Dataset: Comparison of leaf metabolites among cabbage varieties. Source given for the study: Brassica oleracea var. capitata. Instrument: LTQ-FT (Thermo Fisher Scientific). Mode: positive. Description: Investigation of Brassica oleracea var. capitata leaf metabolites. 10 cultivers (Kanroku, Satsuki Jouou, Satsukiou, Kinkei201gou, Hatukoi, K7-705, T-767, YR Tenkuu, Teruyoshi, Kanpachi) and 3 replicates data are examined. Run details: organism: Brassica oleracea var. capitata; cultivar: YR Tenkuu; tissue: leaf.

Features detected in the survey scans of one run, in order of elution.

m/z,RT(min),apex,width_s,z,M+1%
378.035,2.52,6.0e4,15,1,19
307.994,2.52,5.8e4,7,1,13
235.180,2.80,1.6e5,8,-,-
309.997,2.83,2.5e5,29,1,3
308.001,3.12,3.1e5,8,-,-
311.995,3.21,9.9e4,11,-,-
376.038,3.21,7.2e4,11,-,-
810.874,3.21,6.8e4,7,-,-
309.004,3.21,4.6e4,39,-,-
376.038,3.62,6.6e4,22,-,-
378.035,3.62,6.4e4,32,-,-
309.004,3.62,4.7e4,15,-,-
376.038,3.75,6.7e4,11,-,-
309.997,3.77,3.3e5,33,1,17
378.035,3.77,6.2e4,12,-,-
378.035,3.98,5.6e4,9,-,-
609.280,4.11,1.8e6,16,1,28
810.416,4.11,7.2e5,10,2,84
308.000,4.11,6.6e5,16,1,1
1101.698,4.11,3.2e5,10,1,68
235.180,4.11,2.5e5,17,1,22
311.995,4.11,1.8e5,10,1,17
810.399,4.11,1.8e5,6,2,92
810.373,4.11,1.6e5,6,2,85
307.998,4.11,1.2e5,9,-,-
376.038,4.11,1.2e5,23,1,12
307.994,4.11,8.6e4,9,1,9
309.004,4.11,8.4e4,18,1,5
265.954,4.11,6.6e4,12,-,-
818.413,4.11,6.5e4,10,2,77
540.612,4.11,5.2e4,6,3,113
235.179,4.11,5.1e4,15,1,15
625.276,4.11,5.0e4,9,-,-
1361.262,4.11,4.8e4,18,1,38
1118.723,4.11,4.6e4,18,-,-
810.416,4.40,5.4e5,16,1,40
308.000,4.40,4.5e5,11,1,16
810.399,4.40,1.1e5,14,2,90
810.374,4.40,1.0e5,14,2,83
811.921,4.40,7.7e4,16,-,-
378.035,4.40,7.6e4,17,1,13
311.001,4.40,6.2e4,14,-,-
307.994,4.40,6.1e4,14,-,-
309.991,4.40,5.4e4,9,1,22
308.001,4.49,3.7e5,12,1,13
311.995,4.76,6.0e4,24,1,14
378.035,4.79,4.6e4,17,-,-
609.270,5.04,7.8e4,10,-,-
235.180,5.07,1.9e5,24,-,-
376.038,5.07,6.6e4,14,1,15
810.417,5.28,5.9e5,8,2,86
308.001,5.28,5.4e5,8,1,4
235.180,5.28,2.4e5,24,-,-
311.995,5.28,1.3e5,8,1,18
376.038,5.28,9.7e4,8,-,-
311.001,5.28,6.5e4,10,-,-
818.415,5.28,4.9e4,8,2,70
311.001,5.56,7.4e4,9,-,-
609.281,5.59,1.5e6,19,1,28
810.417,5.59,7.4e5,14,2,82
309.998,5.59,4.8e5,16,1,13
810.376,5.59,9.7e4,16,2,79
810.399,5.59,9.5e4,14,2,71
376.038,5.59,9.4e4,20,1,19
309.004,5.59,8.0e4,6,-,-
818.415,5.59,6.2e4,11,2,71
265.954,5.59,5.8e4,9,-,-
267.951,5.59,5.4e4,8,-,-
307.997,5.59,5.1e4,21,-,-
236.184,5.59,5.1e4,24,-,-
540.613,5.59,4.9e4,13,3,81
609.293,5.64,8.2e4,19,-,-
309.004,5.64,5.8e4,17,-,-
308.001,5.73,4.2e5,26,-,-
235.181,5.73,2.1e5,8,1,2
235.180,5.86,1.3e5,17,-,-
235.180,6.08,1.9e5,7,1,14
311.001,6.10,4.9e4,7,-,-
378.040,6.13,8.1e5,14,-,-
609.267,6.13,1.7e5,13,-,-
609.303,6.13,1.3e5,7,-,-
376.041,6.13,9.7e4,8,1,24
519.177,6.18,1.3e5,8,-,-
360.150,6.18,8.6e4,5,-,-
543.132,6.18,5.0e4,8,-,-
505.176,6.18,5.0e4,12,-,-
656.206,6.18,4.9e4,5,-,-
177.062,6.21,1.0e5,8,-,-
381.079,6.25,1.7e5,16,-,-
325.117,6.27,1.8e5,13,-,-
384.150,6.27,8.2e4,10,-,-
325.120,6.30,6.9e4,13,-,-
1189.433,6.30,4.7e4,7,-,-
489.191,6.37,7.8e4,9,-,-
276.119,6.40,4.1e5,9,-,-
618.235,6.40,3.3e5,9,1,18
494.153,6.40,1.9e5,20,1,22
276.117,6.40,1.1e5,9,-,-
235.180,6.40,1.1e5,19,-,-
276.114,6.40,5.9e4,9,-,-
836.269,6.40,5.6e4,14,-,-
458.186,6.42,4.5e5,8,1,23
458.173,6.42,7.5e4,6,-,-
458.181,6.42,7.3e4,6,-,-
157.097,6.42,6.8e4,6,-,-
685.239,6.45,9.7e4,11,-,-
522.202,6.45,9.4e4,12,-,-
1386.497,6.45,6.2e4,9,-,-
490.170,6.45,5.7e4,9,-,-
543.132,6.45,5.4e4,9,-,-
490.161,6.45,5.4e4,11,-,-
800.303,6.45,5.3e4,6,-,-
360.153,6.45,4.8e4,9,-,-
490.176,6.47,3.3e5,11,1,13
489.192,6.47,9.7e4,14,1,29
503.208,6.47,7.3e4,9,-,-
1065.311,6.47,6.2e4,14,1,38
360.150,6.50,6.2e5,20,1,16
702.266,6.50,3.4e5,16,1,22
378.035,6.50,2.1e5,24,1,17
723.195,6.50,1.9e5,18,1,26
1044.382,6.50,1.4e5,14,1,50
381.070,6.50,4.8e4,21,-,-
702.234,6.50,4.5e4,14,1,35
504.192,6.53,3.5e5,9,1,21
360.141,6.53,7.7e4,20,-,-
382.082,6.53,6.1e4,21,-,-
264.069,6.53,5.7e4,13,-,-
264.071,6.56,3.5e5,13,1,11
623.213,6.56,8.8e4,11,-,-
606.187,6.56,7.1e4,15,-,-
264.066,6.56,5.8e4,13,-,-
644.143,6.60,6.6e4,8,-,-
335.064,6.60,5.1e4,8,-,-
381.080,6.63,2.4e5,9,-,-
263.016,6.63,4.9e4,5,-,-
242.087,6.63,4.9e4,5,-,-
325.113,6.73,7.2e4,7,-,-
263.016,6.76,1.1e5,9,-,-
811.418,6.76,4.9e4,14,-,-
242.087,6.79,9.7e4,11,-,-
1139.650,6.79,4.7e4,21,-,-
1118.721,6.79,4.6e4,18,1,64
541.118,6.89,6.7e5,6,-,-
308.089,6.89,8.4e4,8,-,-
171.111,6.89,6.2e4,6,-,-
159.113,6.92,4.2e5,6,-,-
308.091,6.92,3.2e5,6,-,-
249.127,6.92,1.5e5,8,-,-
159.111,6.92,6.6e4,6,-,-
1495.775,6.92,5.7e4,16,-,-
348.070,6.92,4.9e4,8,-,-
159.113,6.99,1.4e5,17,-,-
376.029,7.24,5.3e4,409,-,-
378.026,7.29,4.6e4,276,-,-
235.180,7.35,1.6e5,129,1,20
235.179,7.38,5.1e4,113,-,-
360.150,7.52,4.8e4,49,-,-
266.232,7.65,4.8e4,34,-,-
1119.724,7.68,5.6e4,179,-,-
210.061,8.16,7.1e4,46,-,-
1118.720,9.19,8.3e4,296,-,-
308.091,10.05,6.4e5,6,-,-
308.088,10.05,1.7e5,6,-,-
377.068,10.07,7.3e4,5,-,-
402.087,10.22,8.1e4,11,-,-
438.980,10.22,7.1e4,16,-,-
210.061,10.27,1.6e5,16,1,7
437.972,10.27,9.0e4,16,-,-
409.019,10.27,7.8e4,16,-,-
332.134,10.76,5.1e4,14,-,-
171.076,10.83,7.1e4,14,-,-
259.092,10.87,1.2e5,14,-,-
307.083,11.26,5.8e4,17,2,22
235.180,11.87,1.5e5,186,-,-
173.128,12.03,4.6e5,16,1,10
384.221,12.06,5.8e4,9,-,-
1232.789,12.06,5.6e4,13,-,-
173.128,12.08,4.6e5,9,1,10
173.127,12.08,9.2e4,10,-,-
132.102,12.08,8.0e4,7,-,-
384.222,12.11,6.6e4,5,-,-
263.142,12.14,2.6e5,16,-,-
173.126,12.14,9.7e4,13,-,-
263.140,12.14,6.2e4,14,-,-
263.138,12.14,4.8e4,13,-,-
313.121,12.21,1.8e5,8,-,-
182.081,12.21,1.7e5,8,-,-
223.108,12.21,1.5e5,8,-,-
313.119,12.21,5.2e4,8,-,-
223.107,12.21,4.6e4,9,-,-
434.201,12.24,5.5e4,11,-,-
235.180,12.27,1.7e5,42,1,22
173.128,12.47,5.0e5,12,1,13
173.126,12.47,1.1e5,12,-,-
380.300,12.47,4.8e4,8,-,-
384.222,12.50,8.0e5,8,1,15
384.213,12.50,1.2e5,8,-,-
609.270,12.50,6.2e4,125,-,-
132.102,12.50,5.2e4,8,-,-
1232.787,12.50,4.9e4,13,-,-
173.128,12.53,4.9e5,11,1,5
384.218,12.53,1.6e5,8,1,16
173.127,12.53,1.1e5,10,-,-
609.256,12.53,7.9e4,614,1,33
173.129,12.53,6.8e4,10,-,-
270.154,12.58,5.0e4,11,-,-
270.154,12.79,2.7e5,8,-,-
505.249,12.79,1.8e5,8,-,-
253.128,12.79,1.7e5,8,-,-
270.153,12.79,6.1e4,8,-,-
253.126,12.79,5.6e4,8,-,-
342.140,12.93,9.0e4,6,-,-
781.260,13.00,5.7e4,8,1,26
798.287,13.00,4.8e4,8,-,-
469.353,13.49,5.4e4,66,-,-
508.148,13.58,5.2e4,15,1,28
325.139,13.71,5.9e5,9,1,8
325.136,13.71,1.1e5,9,-,-
540.612,13.82,4.8e4,190,-,-
380.032,13.92,8.9e4,134,-,-
489.160,14.22,5.9e4,9,1,22
380.032,14.29,9.7e4,19,-,-
376.029,14.35,5.3e4,90,-,-
506.186,14.50,1.8e5,10,1,24
482.089,14.56,6.4e4,17,-,-
207.112,14.62,7.1e5,8,1,19
166.086,14.62,4.9e5,8,1,6
630.141,14.62,1.5e5,12,1,25
166.084,14.62,9.7e4,8,-,-
311.142,14.62,6.1e4,8,-,-
207.113,14.67,8.3e5,12,1,16
166.086,14.67,6.0e5,6,1,5
207.110,14.67,1.4e5,12,1,17
166.084,14.67,1.1e5,8,-,-
795.221,14.67,8.3e4,8,1,45
166.087,14.70,7.7e4,8,-,-
1266.772,14.70,5.2e4,12,1,76
207.114,14.73,6.3e4,18,-,-
308.134,14.76,6.8e4,5,-,-
380.032,14.78,1.0e5,32,1,24
659.913,14.78,5.1e4,7,-,-
471.103,14.81,4.0e5,9,1,21
482.088,14.81,1.6e5,8,1,22
235.180,14.84,2.2e5,103,-,-
385.106,14.89,1.8e5,10,1,20
429.132,14.92,5.1e4,14,-,-
536.197,15.04,8.6e4,10,1,32
442.207,15.07,9.3e4,10,1,26
220.118,15.12,6.3e4,8,-,-
346.095,15.12,6.2e4,10,-,-
354.078,15.24,1.1e5,9,1,13
506.186,15.34,5.6e4,10,-,-
236.184,15.41,5.0e4,43,-,-
503.187,15.41,4.9e4,9,-,-
472.217,15.47,8.9e4,10,1,15
379.038,15.50,5.2e4,181,-,-
235.180,15.62,2.3e5,40,1,22
235.180,15.75,2.2e5,15,1,22
256.175,15.96,5.4e4,7,-,-
540.612,16.07,5.0e4,61,-,-
235.180,16.25,2.4e5,48,1,24
378.025,16.35,5.2e4,106,-,-
236.184,16.55,4.9e4,27,-,-
355.102,16.62,7.0e4,10,-,-
1123.676,16.98,5.5e4,61,1,67
327.107,17.01,5.0e4,8,-,-
205.097,17.07,6.8e5,9,1,11
205.094,17.07,1.4e5,9,1,11
246.123,17.10,2.9e5,14,1,18
857.248,17.10,1.9e5,7,-,-
205.096,17.10,1.8e5,11,1,9
246.122,17.10,7.2e4,11,-,-
653.158,17.13,4.4e5,8,1,25
670.184,17.13,1.3e5,8,1,26
449.067,17.16,6.5e4,10,-,-
379.038,17.16,5.6e4,77,-,-
236.184,17.16,5.0e4,37,-,-
466.095,17.23,7.5e5,14,1,18
369.111,17.23,7.0e5,14,1,19
817.173,17.23,3.3e5,10,1,30
1101.695,17.23,2.1e5,14,1,64
449.068,17.23,1.5e5,8,1,14
369.108,17.23,1.4e5,14,-,-
914.156,17.23,1.3e5,10,1,28
369.102,17.23,1.1e5,14,1,22
834.199,17.23,8.6e4,10,1,42
817.156,17.23,6.1e4,10,1,31
817.129,17.23,5.1e4,10,1,30
1057.341,17.23,5.1e4,16,1,49
931.182,17.26,1.0e5,12,1,34
466.088,17.26,7.5e4,14,-,-
466.080,17.26,7.3e4,14,1,18
466.101,17.26,7.1e4,14,-,-
483.121,17.30,1.8e5,16,1,19
544.014,17.30,5.0e4,18,1,22
377.041,17.36,7.2e4,318,-,-
376.029,17.47,6.1e4,181,-,-
566.207,17.54,2.2e5,9,1,27
351.166,17.57,1.2e5,7,-,-
702.296,17.68,6.9e4,9,-,-
374.144,17.68,5.9e4,9,-,-
235.180,17.74,2.4e5,31,-,-
876.259,17.74,8.0e4,13,1,45
540.612,17.81,5.3e4,67,-,-
235.180,17.84,2.4e5,20,1,4
236.184,17.84,5.7e4,36,-,-
469.353,17.84,4.6e4,37,-,-
531.170,17.92,6.2e4,11,1,30
404.155,18.19,9.8e4,7,-,-
1123.676,18.19,6.1e4,79,-,-
344.134,18.19,4.9e4,9,-,-
386.050,18.22,1.1e5,7,1,15
339.107,18.33,3.2e5,9,1,24
235.180,18.33,2.8e5,22,-,-
380.032,18.33,1.2e5,219,1,19
339.104,18.33,6.2e4,9,-,-
339.100,18.33,4.5e4,9,-,-
318.156,18.44,1.1e6,10,1,1
319.159,18.44,2.2e5,10,1,8
318.153,18.44,2.2e5,10,1,26
318.149,18.44,2.1e5,10,1,24
876.259,18.47,6.3e4,10,-,-
527.126,18.47,5.3e4,7,-,-
700.280,18.60,2.0e5,10,1,38
236.184,18.69,5.6e4,19,-,-
877.194,18.72,1.6e5,8,1,43
399.118,18.72,1.2e5,14,1,19
513.131,18.72,7.0e4,14,-,-
496.098,18.72,5.8e4,12,-,-
399.122,18.75,7.1e5,12,1,19
496.105,18.75,5.6e5,12,1,22
479.078,18.75,1.2e5,12,-,-
399.111,18.75,9.6e4,12,1,16
974.177,18.75,8.6e4,10,1,39
1087.352,18.75,5.3e4,12,1,55
457.127,18.92,1.7e5,11,1,15
613.126,18.95,2.3e5,11,1,16
387.128,18.95,1.2e5,11,-,-
380.032,19.02,1.3e5,44,-,-
332.171,19.05,1.1e5,9,-,-
235.180,19.08,2.8e5,23,1,20
633.202,19.08,2.4e5,9,1,27
874.297,19.08,9.7e4,9,1,47
358.095,19.08,5.3e4,9,-,-
904.308,19.16,9.9e4,7,1,44
469.353,19.16,4.5e4,34,-,-
663.213,19.20,1.7e5,9,-,-
538.191,19.29,6.2e4,7,-,-
310.165,19.32,1.2e5,10,1,15
236.184,19.32,6.1e4,19,-,-
556.105,19.35,6.5e5,8,1,19
404.155,19.35,2.9e5,12,1,21
790.276,19.35,1.1e5,10,1,37
225.076,19.35,6.0e4,8,-,-
387.201,19.46,5.9e4,6,-,-
236.184,19.49,5.7e4,10,-,-
531.170,19.59,5.7e4,9,-,-
904.308,19.59,4.6e4,9,1,39
236.184,19.74,7.0e4,66,-,-
322.092,19.80,7.4e4,12,-,-
1082.317,19.80,4.9e4,8,-,-
556.105,19.91,5.6e4,8,-,-
876.259,19.97,5.9e4,8,-,-
487.192,20.00,7.0e4,10,-,-
470.165,20.00,5.4e4,10,-,-
531.109,20.07,5.1e4,9,-,-
235.180,20.12,3.0e5,47,-,-
339.107,20.21,8.8e4,12,-,-
469.353,20.21,4.6e4,22,-,-
235.180,20.28,3.0e5,9,-,-
308.106,20.39,8.7e4,6,-,-
772.265,20.42,7.5e4,9,-,-
251.085,20.48,1.6e5,7,-,-
251.083,20.48,4.5e4,9,-,-
455.108,20.52,1.0e5,10,-,-
235.180,20.62,3.1e5,22,-,-
418.022,20.75,6.6e4,7,-,-
380.032,20.78,1.3e5,156,-,-
235.180,20.96,3.0e5,26,1,20
437.148,20.99,5.5e5,8,1,17
437.136,20.99,7.1e4,10,-,-
437.144,20.99,7.1e4,10,-,-
377.041,21.02,7.8e4,149,-,-
839.260,21.06,1.1e5,8,1,45
1080.355,21.06,5.4e4,8,-,-
266.232,21.06,5.1e4,167,-,-
869.271,21.10,1.0e5,11,1,32
1110.364,21.13,5.6e4,10,1,42
573.192,21.13,5.2e4,10,-,-
379.038,21.19,6.8e4,299,-,-
235.180,21.38,3.1e5,20,1,23
235.180,21.55,3.1e5,7,-,-
467.159,21.58,1.4e5,7,1,24
348.166,21.61,8.7e4,5,-,-
378.039,21.61,4.6e4,180,-,-
469.353,21.67,5.0e4,8,1,51
235.180,21.72,3.2e5,19,1,20
236.184,22.06,6.3e4,13,-,-
380.032,22.46,1.4e5,32,1,20
